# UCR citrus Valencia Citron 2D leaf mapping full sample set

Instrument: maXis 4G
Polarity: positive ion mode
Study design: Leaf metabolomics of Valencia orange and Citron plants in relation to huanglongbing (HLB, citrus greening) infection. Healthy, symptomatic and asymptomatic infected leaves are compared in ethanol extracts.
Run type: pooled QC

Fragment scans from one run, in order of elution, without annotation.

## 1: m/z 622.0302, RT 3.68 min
622.0291(100)  540.0074(20)  267.9360(11)  484.0983(5)  478.0040(5)
564.0916(5)  564.6613(5)  373.9628(5)  207.8667(4)  227.9246(4)
558.0070(4)  238.1370(4)  243.9507(4)  248.8991(4)

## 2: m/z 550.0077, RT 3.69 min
526.9865(100)  527.4913(39)  527.9904(30)  115.9618(16)  367.9298(16)
247.9344(15)  314.9787(14)  134.9731(14)  462.9856(14)  113.9615(13)
296.8679(12)  537.0265(12)  259.9286(12)  275.9547(12)

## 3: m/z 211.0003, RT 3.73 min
156.0121(100)  201.9468(45)  108.0447(39)  203.9434(28)  128.9184(17)
88.9683(12)  106.0488(12)  176.9523(11)  200.9332(11)  129.0453(10)
180.9488(9)  190.0144(9)  189.0041(9)  157.0155(9)

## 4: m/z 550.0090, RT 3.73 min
526.9952(100)  527.4908(28)  526.4966(18)  115.9559(15)  326.9490(15)
147.0378(14)  528.4634(13)  524.8953(13)  528.2657(13)  340.9680(12)
263.0587(11)  287.0107(11)  422.1246(11)  470.9297(11)

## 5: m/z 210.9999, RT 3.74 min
156.0098(100)  201.9467(31)  108.0437(15)  203.9422(12)  156.9981(10)
170.0154(9)  131.9781(8)  177.8615(8)  163.0420(7)  168.9884(7)
200.9515(7)  189.9830(7)  166.9847(6)  168.9655(6)

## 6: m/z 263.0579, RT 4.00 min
235.0587(100)  263.0586(40)  217.0544(23)  236.0659(22)  191.0429(18)
177.0069(15)  261.1396(14)  160.9501(11)  257.0513(11)  258.0048(11)
172.9933(10)  175.9756(10)  192.0037(10)  233.0349(10)

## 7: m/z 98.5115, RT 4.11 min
87.0039(100)  96.0077(53)  95.0106(6)  95.0286(6)  97.0074(5)
88.9302(4)  96.1250(4)  88.0021(4)  88.9539(3)  96.1002(2)

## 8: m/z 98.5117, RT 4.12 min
96.0096(100)  87.0032(82)  77.9975(8)  90.9465(7)  86.0053(6)
90.0066(4)

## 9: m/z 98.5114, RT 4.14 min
96.0084(100)  87.0037(93)  77.9982(16)  90.9447(13)  90.9864(7)
91.0201(6)  86.0058(6)  87.0352(2)

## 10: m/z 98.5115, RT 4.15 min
87.0029(100)  96.0091(69)  87.0382(4)  77.0003(4)  95.0101(4)
85.0193(3)  96.9977(3)  77.9989(3)  90.9556(3)

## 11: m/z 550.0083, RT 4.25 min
526.9931(100)  527.4976(33)  133.9684(13)  247.9388(13)  115.9593(11)
509.9772(10)  299.9034(10)  530.5023(10)  537.9847(9)  470.9898(9)
513.9627(9)  527.9825(9)  519.0345(9)  531.3582(9)

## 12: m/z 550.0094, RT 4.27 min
527.0007(100)  115.9598(28)  528.0063(25)  133.9695(24)  527.4851(24)
247.9270(23)  246.9208(15)  395.3832(14)  245.9389(13)  499.4231(12)
231.8731(12)  299.9619(12)  334.9037(12)  479.4100(12)

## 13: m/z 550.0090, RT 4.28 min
526.9894(100)  527.4957(17)  528.9903(12)  525.9940(11)  113.9647(10)
526.4716(7)  538.5032(7)  316.9804(7)  347.9072(7)  538.4619(7)
409.8096(6)  140.9858(6)  175.9912(6)  361.0507(6)

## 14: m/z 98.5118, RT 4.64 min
87.0042(100)  96.0094(73)  77.9983(5)  97.0090(5)  95.0111(4)
86.0076(3)  80.9359(3)  88.8979(3)  76.9979(3)  90.9397(2)

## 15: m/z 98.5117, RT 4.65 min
96.0087(100)  87.0041(69)  97.0093(11)  77.9996(8)  90.8623(5)
95.0116(5)  91.9395(3)  96.0379(2)  80.9391(2)

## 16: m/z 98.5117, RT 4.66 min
87.0031(100)  96.0089(74)  86.0071(7)  90.9509(5)  88.0064(4)
95.0151(4)  86.9622(3)

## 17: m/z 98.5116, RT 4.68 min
87.0040(100)  96.0090(59)  95.0102(6)  77.9984(4)  86.0065(4)
87.0521(4)  90.9503(3)  97.0081(3)  90.0054(2)  88.1171(2)

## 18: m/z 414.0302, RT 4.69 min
391.0155(100)  327.0527(69)  393.0157(30)  246.1103(14)  375.0005(12)
230.0755(12)  233.9942(11)  372.9995(9)  311.0364(9)  146.9680(9)
172.0854(9)  204.1174(8)  328.0553(8)  333.0601(8)

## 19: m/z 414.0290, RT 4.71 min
391.0123(100)  327.0543(62)  393.0067(46)  329.0547(44)  373.0164(28)
245.1039(26)  372.9873(22)  392.0157(18)  224.9804(11)  264.8488(11)
309.0420(11)  394.0088(11)  337.0395(11)  236.0131(10)

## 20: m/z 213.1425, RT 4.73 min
213.1429(100)  129.0453(15)  189.9786(13)  191.9544(13)  195.1333(12)
127.9856(11)  181.1184(11)  126.9634(10)  174.9783(10)  126.9280(10)
173.9849(10)  89.0631(9)  178.9261(9)  118.9402(9)

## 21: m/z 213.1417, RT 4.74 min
213.1406(100)  195.1269(23)  131.0278(17)  190.9626(16)  143.9971(14)
197.1093(13)  131.9259(10)  149.9331(9)  150.9683(8)  172.9572(8)
90.9048(8)  193.1118(8)  198.9599(8)  111.0316(8)

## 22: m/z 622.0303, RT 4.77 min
622.0303(100)  539.9996(13)  246.9244(8)  245.9348(7)  475.9932(7)
331.9515(7)  186.9546(6)  415.9745(6)  389.4542(5)  411.9911(5)
354.9649(5)  480.7772(5)  545.8466(5)  559.0163(4)

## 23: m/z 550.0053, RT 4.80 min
526.9931(100)  133.9684(48)  115.9584(45)  527.4901(24)  527.9848(19)
433.9313(16)  151.9791(14)  301.9105(12)  368.2064(10)  330.8250(9)
508.1378(9)  154.9454(9)  236.9630(9)  538.4872(9)

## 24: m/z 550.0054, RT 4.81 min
526.9921(100)  527.4915(33)  115.9596(20)  527.9872(11)  247.9345(9)
133.9719(8)  464.2328(7)  497.4457(7)  155.0011(6)  357.8843(6)
505.8575(6)  488.1154(6)  535.0006(6)  540.7182(5)

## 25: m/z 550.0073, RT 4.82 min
526.9960(100)  527.4917(19)  151.9795(17)  217.0222(13)  525.9836(13)
378.9629(10)  528.9950(9)  531.1550(9)  423.0765(8)  471.0057(8)
191.0012(8)  501.7625(8)  236.9585(8)  204.0789(8)

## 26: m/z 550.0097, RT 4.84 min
526.9882(100)  527.4982(22)  133.9672(17)  433.9357(15)  337.2119(14)
281.6883(13)  119.0386(12)  452.3382(11)  127.9479(10)  236.9592(10)
247.9281(10)  406.8255(9)  462.7631(9)  113.9663(9)

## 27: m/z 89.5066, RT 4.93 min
87.0033(100)  86.0066(12)  77.9987(10)  87.0517(3)

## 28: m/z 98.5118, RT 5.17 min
87.0037(100)  96.0081(82)  90.9468(14)  77.9970(9)  82.9966(5)
80.9422(4)  86.0056(4)  97.0089(4)  94.0574(3)

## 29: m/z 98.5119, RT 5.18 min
87.0040(100)  96.0097(92)  77.9999(9)  90.9525(6)  80.9180(5)
88.0049(4)  86.0066(3)  89.9622(3)  86.8647(2)

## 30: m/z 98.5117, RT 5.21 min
87.0036(100)  96.0089(72)  77.9979(11)  86.0099(6)  80.8750(5)
75.0532(4)  82.9961(4)  95.0065(2)
